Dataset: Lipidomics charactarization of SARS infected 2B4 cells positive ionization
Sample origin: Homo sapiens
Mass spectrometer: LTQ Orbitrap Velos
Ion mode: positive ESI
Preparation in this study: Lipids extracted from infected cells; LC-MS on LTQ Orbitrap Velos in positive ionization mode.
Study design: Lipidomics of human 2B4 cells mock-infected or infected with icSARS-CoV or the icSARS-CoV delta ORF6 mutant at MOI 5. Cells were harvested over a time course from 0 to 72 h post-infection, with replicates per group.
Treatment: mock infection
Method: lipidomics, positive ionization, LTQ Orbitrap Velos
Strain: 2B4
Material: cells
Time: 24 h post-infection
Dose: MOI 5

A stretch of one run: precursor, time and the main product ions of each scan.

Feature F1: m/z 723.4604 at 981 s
239.103 <20>, 252.110 <20>, 296.164 <52>, 310.174 <20>, 340.178 <40>, 384.217 <18>, 396.263 <16>, 427.286 <23>, 428.276 <23>, 440.322 <41>, 441.304 <15>, 471.310 <36>, 484.361 <51>, 515.373 <33>, 528.394 <22>, 559.411 <18>, 572.427 <95>, 575.350 <43>, 616.455 <22>, 632.442 <47>, 660.413 <19>, 706.473 <100>

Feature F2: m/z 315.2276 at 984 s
89.059 <13>, 117.033 <100>, 121.022 <12>, 133.063 <47>, 165.036 <49>, 177.049 <16>, 187.080 <14>, 193.074 <15>, 195.032 <6>, 209.047 <74>, 221.099 <6>, 227.109 <15>, 233.127 <3>, 245.110 <42>, 253.089 <7>, 255.154 <3>, 259.093 <9>, 269.217 <7>, 271.145 <10>, 287.244 <4>, 296.173 <3>, 297.172 <43>

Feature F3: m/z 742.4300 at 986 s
152.971 <16>, 196.985 <9>, 209.045 <6>, 235.096 <8>, 241.016 <10>, 247.172 <15>, 255.113 <6>, 283.067 <12>, 284.064 <7>, 285.060 <51>, 291.196 <65>, 292.215 <12>, 293.217 <6>, 317.228 <7>, 329.077 <17>, 335.222 <37>, 336.253 <6>, 373.136 <7>, 598.318 <6>, 599.292 <36>, 724.480 <18>, 725.433 <100>

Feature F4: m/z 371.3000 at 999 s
227.068 <38>, 228.067 <48>, 315.126 <5>, 353.319 <14>, 354.210 <100>, 355.034 <11>

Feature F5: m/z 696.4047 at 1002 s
150.968 <32>, 165.018 <7>, 194.986 <13>, 209.058 <9>, 235.091 <8>, 239.019 <13>, 247.159 <15>, 253.086 <6>, 255.110 <6>, 273.198 <4>, 279.125 <5>, 283.052 <56>, 289.249 <4>, 291.208 <71>, 317.249 <8>, 327.067 <20>, 335.232 <37>, 371.136 <10>, 379.248 <5>, 423.297 <4>, 553.241 <62>, 679.408 <100>

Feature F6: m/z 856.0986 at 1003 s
339.948 <24>, 436.084 <4>, 454.092 <2>, 482.038 <100>, 483.075 <2>, 500.009 <7>, 656.647 <2>, 705.514 <2>, 795.632 <5>, 820.641 <3>, 821.519 <2>, 837.444 <4>, 838.811 <45>, 839.691 <6>

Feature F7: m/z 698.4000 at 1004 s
152.941 <26>, 165.028 <5>, 196.995 <7>, 209.062 <7>, 235.099 <7>, 241.036 <8>, 247.145 <12>, 255.096 <5>, 279.113 <5>, 283.057 <6>, 284.077 <5>, 285.045 <43>, 291.199 <55>, 292.191 <7>, 317.225 <5>, 329.093 <17>, 335.214 <31>, 373.105 <8>, 554.301 <5>, 555.248 <51>, 680.547 <6>, 681.386 <100>

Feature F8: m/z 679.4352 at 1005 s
239.120 <21>, 252.135 <17>, 283.141 <15>, 296.173 <57>, 340.196 <34>, 383.280 <14>, 384.244 <26>, 396.295 <20>, 427.326 <29>, 440.319 <54>, 441.321 <15>, 471.336 <37>, 484.367 <19>, 515.335 <35>, 528.394 <100>, 545.348 <20>, 572.408 <20>, 588.419 <40>, 603.400 <16>, 616.418 <24>, 661.468 <19>, 662.464 <47>

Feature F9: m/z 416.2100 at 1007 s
91.068 <4>, 117.120 <2>, 119.055 <100>, 120.058 <63>, 126.994 <8>, 127.996 <3>, 133.007 <5>, 134.024 <3>, 145.029 <3>, 151.008 <2>, 248.105 <3>, 277.067 <5>, 278.096 <7>, 280.119 <4>, 295.088 <18>, 296.087 <29>, 397.366 <2>, 398.274 <9>, 399.296 <13>

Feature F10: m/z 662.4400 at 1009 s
161.022 <5>, 165.049 <5>, 205.051 <6>, 209.054 <5>, 235.083 <11>, 247.169 <8>, 249.084 <24>, 255.120 <5>, 279.112 <7>, 291.208 <45>, 293.105 <9>, 305.213 <8>, 317.225 <5>, 335.221 <25>, 337.061 <6>, 349.238 <5>, 505.278 <6>, 519.297 <27>, 573.392 <4>, 602.453 <4>, 644.590 <9>, 645.458 <100>

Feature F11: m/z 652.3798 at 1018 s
150.944 <41>, 165.001 <10>, 184.021 <12>, 194.977 <9>, 209.028 <12>, 233.100 <14>, 235.038 <6>, 239.017 <12>, 247.186 <11>, 253.094 <8>, 259.127 <20>, 283.023 <47>, 291.176 <51>, 317.237 <6>, 327.154 <17>, 335.220 <36>, 509.196 <100>, 510.225 <7>, 597.314 <25>, 634.525 <12>, 635.374 <87>, 636.420 <8>

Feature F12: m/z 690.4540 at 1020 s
184.059 <35>, 305.254 <11>, 437.079 <8>, 447.295 <8>, 505.404 <13>, 543.436 <7>, 549.485 <10>, 561.429 <9>, 587.363 <52>, 592.482 <13>, 599.350 <25>, 616.545 <12>, 617.417 <35>, 634.409 <12>, 637.472 <7>, 644.409 <10>, 654.233 <13>, 655.374 <51>, 660.318 <7>, 672.343 <100>, 673.406 <100>, 682.017 <9>

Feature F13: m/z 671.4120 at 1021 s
163.111 <9>, 209.117 <12>, 219.173 <61>, 221.116 <33>, 233.151 <10>, 237.111 <56>, 259.169 <15>, 293.174 <13>, 303.227 <21>, 323.181 <13>, 358.311 <24>, 379.244 <21>, 559.290 <9>, 594.933 <47>, 595.940 <11>, 596.929 <12>, 615.352 <29>, 633.336 <64>, 635.342 <20>, 654.901 <100>, 655.902 <65>, 671.410 <61>

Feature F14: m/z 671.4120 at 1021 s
237.047 <3>, 259.135 <23>, 293.188 <4>, 323.273 <4>, 340.342 <3>, 377.284 <2>, 379.246 <9>, 395.305 <4>, 449.231 <3>, 461.417 <3>, 559.300 <3>, 597.344 <3>, 601.369 <2>, 615.382 <54>, 625.548 <3>, 633.361 <21>, 635.453 <19>, 636.399 <3>, 641.451 <4>, 653.412 <100>, 654.189 <19>

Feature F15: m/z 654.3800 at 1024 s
150.951 <28>, 152.947 <35>, 165.038 <14>, 209.039 <21>, 233.115 <24>, 247.170 <15>, 259.115 <37>, 283.050 <24>, 284.038 <16>, 285.044 <46>, 291.189 <66>, 292.191 <25>, 329.062 <20>, 335.227 <44>, 336.223 <20>, 509.215 <19>, 510.218 <53>, 511.203 <100>, 597.350 <40>, 598.369 <26>, 636.388 <65>, 637.344 <90>

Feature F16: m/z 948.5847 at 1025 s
255.117 <3>, 273.131 <6>, 313.220 <15>, 401.210 <4>, 473.290 <16>, 513.358 <26>, 601.314 <7>, 673.417 <16>, 713.467 <24>, 801.465 <6>, 913.568 <100>, 914.227 <3>, 931.582 <11>

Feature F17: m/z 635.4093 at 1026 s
239.119 <21>, 252.155 <21>, 296.184 <50>, 310.211 <22>, 312.179 <12>, 340.230 <45>, 383.284 <18>, 396.285 <28>, 427.315 <31>, 440.322 <19>, 441.349 <38>, 471.331 <71>, 484.363 <100>, 487.308 <13>, 501.305 <19>, 528.397 <19>, 529.381 <13>, 544.403 <35>, 559.355 <30>, 572.399 <27>, 617.449 <58>, 618.423 <68>

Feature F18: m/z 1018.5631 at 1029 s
265.169 <7>, 327.211 <2>, 493.250 <42>, 549.326 <43>, 777.429 <100>, 793.346 <4>, 810.161 <3>, 833.470 <71>, 1000.567 <5>, 1001.504 <33>

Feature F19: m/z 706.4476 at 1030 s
184.011 <11>, 235.046 <6>, 279.140 <3>, 291.262 <3>, 305.197 <8>, 349.329 <4>, 549.287 <4>, 599.338 <3>, 615.282 <3>, 633.396 <6>, 637.397 <10>, 655.389 <9>, 671.432 <17>, 688.429 <7>, 689.452 <100>, 706.450 <3>

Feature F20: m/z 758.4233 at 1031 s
184.000 <30>, 289.145 <5>, 339.943 <9>, 493.255 <96>, 529.332 <4>, 573.358 <10>, 617.531 <3>, 643.405 <2>, 723.437 <3>, 740.778 <24>, 741.414 <100>, 742.066 <3>

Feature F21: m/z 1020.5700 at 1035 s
265.174 <10>, 266.149 <8>, 493.219 <17>, 494.274 <31>, 495.245 <16>, 549.373 <13>, 550.328 <36>, 551.335 <22>, 777.420 <6>, 778.521 <51>, 779.420 <100>, 780.499 <3>, 794.754 <8>, 795.524 <3>, 833.561 <9>, 834.534 <28>, 835.494 <72>, 935.828 <3>, 975.382 <2>, 985.786 <4>, 1002.607 <9>, 1003.595 <43>

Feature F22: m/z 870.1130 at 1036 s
339.949 <16>, 496.049 <100>, 514.048 <8>, 853.097 <16>

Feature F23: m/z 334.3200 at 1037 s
86.101 <2>, 118.085 <2>, 122.065 <44>, 123.068 <15>, 284.311 <7>, 285.296 <100>, 286.289 <5>, 289.286 <3>, 297.292 <4>, 315.306 <57>, 316.275 <4>

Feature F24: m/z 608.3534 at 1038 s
150.954 <22>, 165.022 <10>, 194.971 <7>, 209.048 <9>, 235.077 <3>, 238.992 <6>, 247.159 <3>, 253.048 <6>, 283.046 <29>, 291.182 <27>, 297.088 <2>, 327.046 <7>, 335.214 <12>, 341.147 <2>, 371.129 <3>, 379.225 <2>, 465.167 <100>, 465.802 <3>, 551.330 <3>, 552.343 <9>, 590.513 <5>, 591.356 <42>

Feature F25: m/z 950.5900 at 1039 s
273.165 <5>, 313.243 <5>, 314.293 <5>, 363.197 <5>, 419.262 <3>, 473.361 <4>, 474.349 <9>, 475.272 <12>, 476.389 <5>, 513.363 <7>, 514.391 <9>, 515.360 <7>, 674.405 <8>, 675.468 <9>, 713.484 <4>, 714.508 <7>, 715.541 <16>, 793.522 <5>, 803.567 <4>, 915.585 <100>, 932.637 <6>, 933.601 <15>

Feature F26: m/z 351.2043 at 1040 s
233.150 <3>, 245.150 <3>, 269.127 <2>, 281.127 <15>, 295.113 <2>, 315.228 <42>, 333.219 <2>, 351.204 <100>

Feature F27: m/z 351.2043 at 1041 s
227.129 <3>, 235.116 <3>, 239.078 <3>, 249.119 <2>, 253.165 <5>, 267.234 <4>, 269.195 <4>, 277.156 <4>, 281.080 <49>, 289.185 <2>, 291.226 <5>, 293.088 <2>, 295.116 <69>, 305.219 <7>, 307.221 <4>, 309.146 <6>, 315.223 <100>, 316.345 <4>, 323.180 <9>, 332.288 <4>, 333.225 <95>, 334.227 <20>

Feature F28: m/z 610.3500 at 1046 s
109.023 <4>, 121.064 <22>, 133.085 <5>, 147.080 <7>, 149.096 <2>, 151.015 <25>, 152.018 <6>, 153.012 <100>, 153.047 <4>, 165.090 <25>, 166.094 <2>, 197.038 <6>, 209.116 <8>, 247.205 <21>, 248.208 <2>, 285.090 <3>, 291.231 <28>, 292.234 <4>

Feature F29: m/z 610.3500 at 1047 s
150.955 <9>, 152.969 <22>, 165.041 <11>, 196.985 <4>, 209.038 <10>, 241.024 <5>, 247.167 <4>, 253.048 <7>, 283.055 <8>, 284.048 <6>, 285.054 <30>, 291.187 <31>, 292.185 <8>, 329.082 <7>, 335.198 <13>, 336.233 <3>, 355.050 <5>, 465.161 <12>, 466.202 <31>, 467.186 <100>, 592.324 <20>, 593.326 <46>

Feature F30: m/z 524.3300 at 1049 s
184.035 <100>, 185.016 <9>, 186.015 <2>, 505.351 <25>, 506.348 <13>

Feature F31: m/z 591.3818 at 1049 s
208.089 <9>, 239.124 <18>, 252.155 <10>, 283.160 <9>, 296.172 <53>, 334.228 <14>, 339.216 <9>, 380.274 <9>, 383.293 <18>, 396.285 <9>, 427.286 <54>, 440.341 <100>, 443.255 <11>, 457.283 <15>, 471.292 <9>, 484.398 <11>, 485.363 <28>, 500.391 <17>, 515.391 <44>, 528.343 <24>, 573.428 <12>, 574.424 <56>

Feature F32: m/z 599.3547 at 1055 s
221.076 <17>, 277.125 <3>, 305.219 <3>, 313.268 <2>, 323.175 <4>, 347.232 <5>, 377.232 <2>, 395.237 <10>, 437.268 <37>, 543.315 <100>, 581.241 <9>, 582.334 <5>

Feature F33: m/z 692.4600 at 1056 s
183.992 <33>, 291.240 <5>, 335.267 <3>, 507.392 <3>, 545.247 <6>, 549.351 <2>, 562.285 <6>, 563.286 <22>, 578.406 <3>, 599.411 <3>, 600.411 <5>, 601.357 <43>, 615.512 <2>, 618.286 <21>, 619.352 <100>, 632.467 <4>, 639.399 <3>, 646.293 <2>, 656.402 <3>, 657.417 <35>, 674.457 <20>, 675.429 <84>

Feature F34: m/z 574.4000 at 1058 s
161.053 <5>, 165.035 <7>, 184.012 <6>, 205.036 <3>, 209.049 <5>, 235.068 <6>, 247.150 <3>, 249.087 <13>, 253.070 <5>, 291.166 <25>, 293.105 <3>, 305.197 <4>, 335.215 <13>, 379.185 <2>, 417.191 <13>, 431.218 <56>, 556.314 <6>, 557.404 <100>

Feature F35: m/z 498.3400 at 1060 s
104.107 <52>, 105.110 <18>, 106.110 <2>, 184.072 <100>, 185.076 <38>, 186.077 <27>, 315.278 <3>, 441.214 <4>, 442.216 <5>, 480.333 <12>

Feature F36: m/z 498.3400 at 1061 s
104.068 <7>, 105.069 <3>, 184.009 <34>, 184.998 <13>, 186.012 <4>, 441.208 <4>, 478.363 <4>, 479.327 <100>, 480.295 <73>, 480.943 <4>

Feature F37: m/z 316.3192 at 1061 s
88.041 <18>, 106.065 <100>, 187.071 <13>, 188.073 <9>, 233.168 <9>, 240.283 <8>, 243.162 <18>, 245.149 <28>, 246.157 <13>, 254.227 <11>, 256.217 <8>, 259.102 <20>, 260.122 <69>, 270.181 <16>, 271.290 <9>, 272.221 <10>, 274.210 <9>, 287.151 <21>, 288.155 <48>, 297.222 <28>, 298.229 <80>, 299.232 <23>

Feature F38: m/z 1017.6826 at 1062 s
478.301 <16>, 496.329 <94>, 504.330 <10>, 510.350 <7>, 522.335 <100>, 522.959 <3>, 536.387 <6>, 625.453 <42>, 679.409 <6>, 958.677 <3>

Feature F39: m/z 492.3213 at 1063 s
351.258 <4>, 403.304 <3>, 419.218 <10>, 421.373 <3>, 435.243 <4>, 436.222 <21>, 446.404 <2>, 456.357 <2>, 457.327 <3>, 474.275 <15>, 475.317 <100>, 483.849 <4>, 492.326 <3>

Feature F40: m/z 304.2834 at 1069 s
74.060 <7>, 88.110 <3>, 118.081 <4>, 122.028 <86>, 212.248 <11>, 233.155 <7>, 234.233 <2>, 241.275 <2>, 242.220 <5>, 247.101 <5>, 248.100 <6>, 256.244 <100>, 257.139 <5>, 258.198 <6>, 260.240 <5>, 268.162 <10>, 276.299 <3>, 285.292 <12>, 286.236 <89>, 287.189 <26>

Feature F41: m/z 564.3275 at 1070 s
150.951 <14>, 165.062 <4>, 195.004 <2>, 209.069 <9>, 239.019 <3>, 283.051 <11>, 291.198 <6>, 297.090 <2>, 327.073 <4>, 335.236 <5>, 421.131 <100>, 421.734 <4>, 547.249 <24>

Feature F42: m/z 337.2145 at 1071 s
107.074 <4>, 149.063 <4>, 201.086 <17>, 229.134 <2>, 279.133 <2>, 281.142 <100>, 301.246 <9>, 302.250 <4>, 309.186 <8>, 319.257 <31>, 320.266 <10>

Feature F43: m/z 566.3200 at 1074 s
109.022 <3>, 121.064 <31>, 133.085 <3>, 147.080 <6>, 151.015 <14>, 152.018 <5>, 153.012 <100>, 153.046 <2>, 165.090 <22>, 197.038 <3>, 209.116 <8>, 247.204 <17>, 291.230 <14>

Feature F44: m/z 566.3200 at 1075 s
152.950 <12>, 165.033 <4>, 209.048 <8>, 241.013 <2>, 285.046 <9>, 291.200 <5>, 297.100 <2>, 328.279 <4>, 329.069 <3>, 335.225 <5>, 422.185 <8>, 423.166 <100>, 428.388 <8>, 548.591 <3>, 549.304 <25>

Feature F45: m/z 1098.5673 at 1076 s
419.256 <10>, 569.301 <18>, 609.387 <2>, 703.352 <100>, 704.155 <5>, 813.427 <6>, 853.515 <14>, 947.457 <3>, 987.518 <97>, 1081.636 <3>

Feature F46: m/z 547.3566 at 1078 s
252.167 <6>, 290.190 <9>, 292.169 <5>, 339.271 <11>, 352.290 <10>, 353.277 <7>, 366.276 <12>, 371.271 <8>, 378.210 <27>, 383.269 <30>, 396.315 <43>, 399.247 <13>, 413.263 <17>, 424.324 <19>, 427.273 <12>, 440.368 <9>, 441.347 <76>, 456.343 <9>, 471.325 <100>, 484.349 <32>, 529.392 <7>, 530.396 <46>

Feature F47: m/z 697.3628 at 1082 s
151.059 <3>, 291.267 <3>, 305.286 <10>, 311.302 <2>, 323.295 <62>, 336.275 <3>, 339.981 <14>, 554.432 <3>, 573.529 <6>, 574.383 <21>, 591.373 <3>, 599.552 <13>, 623.357 <3>, 627.337 <2>, 636.902 <2>, 641.425 <10>, 651.448 <5>, 661.497 <3>, 662.339 <4>, 667.443 <9>, 679.367 <28>, 680.365 <100>

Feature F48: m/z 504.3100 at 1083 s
363.274 <100>, 403.163 <4>, 445.278 <8>, 460.276 <4>, 461.257 <5>, 467.299 <3>, 468.333 <2>, 469.339 <3>, 486.330 <19>, 487.336 <13>

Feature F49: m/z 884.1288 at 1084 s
339.953 <14>, 510.053 <100>, 510.657 <4>, 528.059 <9>, 867.035 <10>

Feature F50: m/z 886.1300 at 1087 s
107.086 <7>, 125.095 <15>, 156.893 <4>, 182.966 <4>, 291.271 <4>, 340.003 <100>, 341.006 <24>, 341.998 <57>, 358.958 <4>, 413.944 <5>, 433.163 <4>, 547.721 <5>

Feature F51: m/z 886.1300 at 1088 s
339.923 <15>, 340.951 <2>, 341.936 <10>, 510.060 <73>, 511.119 <27>, 512.091 <100>, 528.098 <7>, 530.152 <8>, 574.297 <4>, 867.650 <3>, 868.990 <21>

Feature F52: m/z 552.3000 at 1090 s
163.963 <5>, 184.015 <35>, 185.011 <15>, 186.053 <9>, 411.285 <8>, 429.302 <5>, 496.296 <3>, 509.268 <100>, 509.930 <4>, 534.327 <8>, 535.304 <3>

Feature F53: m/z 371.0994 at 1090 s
91.057 <6>, 111.080 <2>, 149.044 <3>, 233.152 <5>, 268.978 <3>, 281.050 <3>, 285.008 <35>, 287.163 <34>, 299.060 <3>, 315.158 <100>, 325.215 <4>, 343.226 <4>, 353.212 <2>, 353.242 <2>, 355.068 <3>

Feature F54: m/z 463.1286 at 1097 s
94.878 <9>, 177.799 <9>, 197.020 <30>, 222.806 <15>, 305.673 <12>, 351.202 <32>, 353.200 <28>, 389.178 <100>, 417.329 <14>, 425.709 <12>, 435.325 <27>, 444.714 <11>

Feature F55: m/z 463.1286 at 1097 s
196.957 <21>, 360.280 <5>, 361.192 <6>, 375.326 <5>, 381.292 <13>, 389.161 <100>, 390.166 <6>, 393.260 <8>, 403.320 <6>, 406.173 <6>, 407.253 <49>, 416.207 <5>, 417.257 <23>, 419.255 <5>, 420.271 <10>, 425.306 <9>, 427.373 <14>, 431.305 <19>, 435.312 <26>, 444.344 <11>, 445.283 <60>, 446.242 <11>

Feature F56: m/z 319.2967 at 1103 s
81.071 <5>, 89.063 <13>, 95.078 <7>, 109.087 <8>, 121.062 <4>, 123.073 <7>, 133.017 <16>, 135.023 <5>, 137.082 <6>, 149.072 <4>, 151.058 <81>, 165.085 <5>, 189.094 <3>, 205.135 <4>, 207.132 <4>, 219.155 <4>, 221.174 <8>, 235.169 <6>, 249.125 <14>, 257.191 <17>, 263.167 <6>, 301.255 <100>

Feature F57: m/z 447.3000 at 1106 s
135.080 <5>, 139.111 <2>, 197.072 <2>, 233.150 <4>, 317.207 <8>, 329.167 <2>, 333.238 <19>, 335.175 <73>, 345.239 <6>, 346.241 <18>, 347.178 <7>, 347.221 <15>, 347.249 <14>, 361.024 <5>, 373.226 <2>, 390.230 <19>, 391.237 <100>, 411.260 <6>, 417.294 <8>, 428.319 <6>, 429.221 <2>, 447.298 <59>

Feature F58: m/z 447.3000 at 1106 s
335.139 <13>, 340.290 <2>, 346.184 <5>, 347.193 <9>, 373.272 <3>, 387.133 <11>, 390.246 <2>, 391.213 <100>, 401.330 <3>, 411.229 <7>, 417.260 <13>, 428.468 <3>, 429.253 <16>, 430.378 <5>, 431.074 <23>, 438.383 <4>

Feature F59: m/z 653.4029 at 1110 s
184.040 <12>, 233.126 <6>, 259.142 <22>, 335.160 <34>, 341.286 <6>, 369.185 <6>, 377.207 <15>, 391.146 <61>, 468.394 <8>, 493.334 <16>, 529.377 <10>, 530.456 <14>, 541.259 <8>, 597.367 <62>, 598.515 <6>, 607.433 <7>, 609.436 <6>, 618.427 <10>, 623.303 <8>, 635.380 <100>, 636.354 <30>, 637.102 <11>

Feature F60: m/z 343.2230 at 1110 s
231.151 <7>, 233.164 <6>, 240.191 <20>, 243.132 <5>, 259.168 <5>, 261.245 <5>, 268.947 <6>, 273.193 <5>, 283.244 <5>, 286.181 <6>, 287.087 <50>, 297.187 <9>, 299.252 <8>, 301.287 <6>, 307.207 <15>, 311.240 <4>, 313.118 <7>, 315.183 <77>, 316.271 <5>, 324.216 <9>, 325.185 <100>, 326.771 <21>

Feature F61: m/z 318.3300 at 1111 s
106.086 <11>, 107.089 <4>, 108.090 <2>, 318.326 <100>

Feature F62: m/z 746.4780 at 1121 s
184.003 <23>, 291.170 <2>, 543.234 <4>, 561.264 <8>, 599.332 <57>, 605.563 <40>, 617.312 <100>, 617.947 <4>, 655.381 <61>, 673.311 <41>, 685.479 <2>, 703.496 <4>, 711.447 <59>, 728.282 <10>, 729.476 <22>

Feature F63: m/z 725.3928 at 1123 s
184.072 <2>, 333.323 <27>, 339.970 <23>, 351.308 <100>, 351.915 <4>, 361.357 <7>, 362.252 <13>, 364.241 <35>, 365.227 <27>, 540.532 <2>, 627.508 <18>, 663.743 <2>, 665.519 <2>, 666.511 <15>, 669.399 <3>, 679.456 <6>, 681.494 <3>, 689.502 <4>, 690.397 <7>, 695.570 <4>, 707.502 <47>, 708.416 <72>
